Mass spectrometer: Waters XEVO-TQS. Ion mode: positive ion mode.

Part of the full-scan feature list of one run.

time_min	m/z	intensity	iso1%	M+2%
2.15	326.882	4.0e7	-	-
2.15	750.698	3.9e7	-	-
2.15	751.274	3.3e7	-	-
2.15	609.369	3.1e7	-	-
2.15	751.402	3.0e7	-	-
2.15	714.726	2.9e7	-	-
2.17	750.634	3.7e7	-	-
2.17	536.013	2.9e7	-	-
2.19	459.775	3.1e7	-	-
2.21	751.210	3.6e7	-	-
2.21	326.690	3.5e7	-	-
2.23	327.010	3.9e7	-	-
2.23	327.202	3.9e7	-	-
2.23	751.146	3.8e7	-	-
2.25	834.162	3.9e7	-	-
2.25	760.555	3.1e7	-	-
2.28	327.266	3.2e7	-	-
2.40	288.023	5.8e7	-	-
2.40	287.959	5.4e7	-	-
2.40	287.831	4.7e7	-	-
2.40	239.882	2.9e7	-	-
2.42	288.215	6.4e7	-	-
2.42	288.407	5.5e7	-	-
2.42	288.471	5.2e7	-	-
2.44	288.279	6.1e7	-	-
2.44	288.151	6.1e7	-	-
2.44	288.343	5.9e7	-	-
2.44	287.895	5.4e7	-	-
2.44	288.535	4.3e7	-	-
2.46	288.087	5.7e7	-	-
2.46	287.767	4.1e7	-	-
2.49	240.010	3.3e7	-	-
2.49	834.354	3.0e7	-	-
2.59	240.266	3.4e7	-	-
2.67	760.747	2.9e7	-	-
2.67	459.775	2.9e7	-	-
2.68	760.619	3.0e7	-	-
2.70	760.939	3.0e7	-	-
2.72	686.627	2.9e7	-	-
2.76	694.500	3.3e7	-	-
2.76	760.875	3.2e7	-	-
2.82	760.363	4.2e7	-	-
2.82	240.074	3.4e7	-	-
2.87	760.299	4.5e7	-	-
2.89	760.235	5.0e7	-	-
2.91	326.561	4.0e7	-	-
2.97	359.594	8.6e7	-	-
2.97	760.427	4.1e7	-	-
3.01	202.046	1.3e8	-	-
3.01	261.072	1.3e8	-	-
3.01	202.430	6.5e7	-	-
3.03	260.944	1.3e8	-	-
3.03	260.816	1.3e8	-	-
3.03	202.366	1.1e8	-	-
3.03	609.369	6.2e7	-	-
3.05	201.918	1.3e8	-	-
3.05	202.110	1.3e8	-	-
3.05	202.238	1.3e8	-	-
3.05	261.264	1.3e8	-	-
3.05	261.136	1.3e8	-	-
3.05	261.008	1.3e8	-	-
3.05	202.302	1.3e8	-	-
3.05	261.328	1.3e8	-	-
3.05	260.880	1.3e8	-	-
3.05	260.752	1.3e8	-	-
3.05	260.688	1.2e8	-	-
3.05	261.392	1.2e8	-	-
3.05	260.624	9.3e7	-	-
3.05	261.456	9.2e7	-	-
3.05	260.560	6.6e7	-	-
3.05	261.520	5.4e7	-	-
3.07	201.854	1.3e8	-	-
3.07	201.982	1.3e8	-	-
3.07	202.174	1.3e8	-	-
3.07	201.790	1.3e8	-	-
3.07	261.200	1.3e8	-	-
3.07	201.726	1.3e8	-	-
3.07	201.662	1.3e8	-	-
3.07	201.598	1.1e8	-	-
3.07	201.534	8.4e7	-	-
3.14	733.544	4.1e7	-	-
3.18	327.202	4.4e7	-	-
3.18	326.946	4.2e7	-	-
3.18	326.690	4.1e7	-	-
3.18	327.138	4.1e7	-	-
3.20	612.313	5.7e7	-	-
3.20	487.621	4.9e7	-	-
3.20	612.505	4.6e7	-	-
3.20	487.685	4.2e7	-	-
3.20	833.266	4.1e7	-	-
3.20	327.010	4.0e7	-	-
3.22	535.949	6.8e7	-	-
3.22	612.377	5.8e7	-	-
3.22	240.330	5.2e7	-	-
3.22	730.152	4.8e7	-	-
3.22	686.435	4.8e7	-	-
3.22	536.461	4.4e7	-	-
3.22	326.561	4.3e7	-	-
3.22	833.842	4.2e7	-	-
3.22	833.906	4.0e7	-	-
3.22	326.754	3.9e7	-	-
3.22	833.778	3.8e7	-	-
3.24	536.269	5.6e7	-	-
3.24	326.626	4.5e7	-	-
3.24	326.818	4.2e7	-	-
3.24	536.589	3.6e7	-	-
3.26	612.249	6.3e7	-	-
3.26	240.266	5.8e7	-	-
3.26	240.074	5.7e7	-	-
3.26	240.010	5.5e7	-	-
3.26	327.074	4.1e7	-	-
3.27	686.499	4.0e7	-	-
3.27	536.525	3.6e7	-	-
3.29	535.693	6.5e7	-	-
3.29	536.141	6.2e7	-	-
3.31	240.458	4.2e7	-	-
3.31	686.563	3.8e7	-	-
3.31	833.650	3.6e7	-	-
3.33	535.821	6.5e7	-	-
3.33	239.946	4.7e7	-	-
3.35	536.205	6.3e7	-	-
3.35	535.629	6.0e7	-	-
3.35	240.202	5.4e7	-	-
3.35	612.441	4.9e7	-	-
3.35	536.397	4.9e7	-	-
3.35	536.333	4.9e7	-	-
3.35	239.818	4.1e7	-	-
3.37	536.013	6.7e7	-	-
3.37	535.757	6.5e7	-	-
3.37	135.911	6.0e7	-	-
3.37	135.975	6.0e7	-	-
3.37	485.764	5.7e7	-	-
3.37	515.786	5.1e7	-	-
3.37	513.737	4.3e7	-	-
3.39	827.890	7.3e7	-	-
3.39	827.954	7.2e7	-	-
3.39	827.826	7.1e7	-	-
3.39	828.018	6.8e7	-	-
3.39	535.885	6.7e7	-	-
3.39	828.210	5.5e7	-	-
3.39	487.557	5.2e7	-	-
3.39	240.394	4.8e7	-	-
3.39	694.372	4.3e7	-	-
3.39	326.498	4.1e7	-	-
3.41	487.173	5.7e7	-	-
3.41	535.565	5.5e7	-	-
3.41	459.711	5.3e7	-	-
3.43	536.077	6.5e7	-	-
3.43	240.138	5.3e7	-	-
3.43	535.501	4.8e7	-	-
3.45	751.978	1.3e8	-	-
3.45	751.914	1.3e8	-	-
3.45	751.850	1.3e8	-	-
3.45	751.786	1.3e8	-	-
3.45	751.722	1.3e8	-	-
3.45	751.658	1.3e8	-	-
3.45	751.530	1.3e8	-	-
3.45	751.466	1.3e8	-	-
3.45	752.042	1.3e8	-	-
3.45	752.298	1.3e8	-	-
3.45	752.234	1.3e8	-	-
3.45	752.170	1.3e8	-	-
3.45	752.106	1.3e8	-	-
3.45	751.594	1.3e8	-	-
3.45	752.362	1.3e8	-	-
3.48	193.979	1.3e8	-	-
3.48	194.107	1.3e8	-	-
3.48	194.171	1.3e8	-	-
3.48	194.235	1.3e8	-	-
3.48	194.299	1.3e8	-	-
3.48	194.363	1.3e8	-	-
3.48	194.427	1.3e8	-	-
3.48	193.915	1.3e8	-	-
3.48	193.851	1.3e8	-	-
3.48	193.595	1.3e8	-	-
3.48	193.659	1.3e8	-	-
3.48	193.723	1.3e8	-	-
3.48	193.787	1.3e8	-	-
3.48	194.043	1.3e8	-	-
3.48	193.531	1.2e8	-	-
3.52	714.662	1.3e8	-	-
3.52	714.854	1.3e8	-	-
3.52	714.918	1.3e8	-	-
3.52	714.982	1.3e8	-	-
3.52	715.046	1.3e8	-	-
3.52	714.790	1.3e8	-	-
3.52	714.726	1.3e8	-	-
3.54	715.110	1.3e8	-	-
3.54	714.470	1.3e8	-	-
3.54	714.534	1.3e8	-	-
3.54	714.598	1.3e8	-	-
3.54	715.750	1.2e8	-	-
3.54	714.342	1.1e8	-	-
3.54	714.278	7.1e7	-	-
3.56	715.238	1.3e8	-	-
3.56	715.302	1.3e8	-	-
3.56	715.366	1.3e8	-	-
3.56	715.174	1.3e8	-	-
3.56	714.406	1.3e8	-	-
3.56	715.430	1.3e8	-	-
